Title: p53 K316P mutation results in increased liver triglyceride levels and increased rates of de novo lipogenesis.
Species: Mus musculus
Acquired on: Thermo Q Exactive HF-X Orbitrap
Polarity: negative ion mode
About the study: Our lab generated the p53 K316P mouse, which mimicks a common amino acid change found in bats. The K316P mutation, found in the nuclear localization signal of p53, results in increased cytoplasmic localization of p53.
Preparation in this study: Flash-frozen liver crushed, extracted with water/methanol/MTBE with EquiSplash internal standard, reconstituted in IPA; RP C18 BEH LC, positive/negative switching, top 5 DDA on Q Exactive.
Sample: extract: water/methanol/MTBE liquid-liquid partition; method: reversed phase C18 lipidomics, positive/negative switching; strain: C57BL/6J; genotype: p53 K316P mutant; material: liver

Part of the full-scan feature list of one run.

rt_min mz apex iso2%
1.12 512.2696 4.5e6 -
1.15 514.2852 2.4e7 4
1.15 267.0740 1.9e6 -
1.15 248.9607 1.6e6 -
1.22 498.2905 2.1e6 -
1.24 367.1058 1.3e6 -
1.98 293.1796 1.3e6 -
2.07 311.1690 2.3e6 5
2.13 325.1846 1.7e6 -
2.31 612.3315 2.6e6 7
2.31 552.3104 1.4e6 10
2.42 524.2788 1.6e6 6
2.47 588.3316 5.1e6 7
2.47 528.3101 3.4e6 6
2.58 564.3314 8.2e6 7
2.58 504.3102 5.4e6 6
2.60 500.2788 2.0e6 7
3.34 567.3507 1.1e6 -
3.40 480.3102 3.4e7 4
3.40 540.3316 3.2e7 6
3.40 1035.6654 1.8e6 17
3.43 255.2332 2.0e6 -
3.45 681.2975 2.0e6 12
3.53 573.3911 2.2e6 6
3.53 513.3698 2.0e6 -
3.54 566.3473 3.3e6 -
3.54 506.3256 2.8e6 7
3.59 452.2788 6.0e6 4
3.73 485.3382 4.7e6 4
3.75 478.2943 3.5e6 -
4.03 599.3212 1.6e6 10
4.70 303.2332 4.1e6 -
4.72 568.3628 2.8e7 6
4.72 508.3413 2.6e7 5
4.72 353.2008 2.2e6 6
4.72 283.2645 1.8e6 -
4.72 1091.7257 1.5e6 21
4.72 397.2269 1.2e6 -
4.75 265.1482 1.5e7 1
4.75 293.1796 5.7e6 5
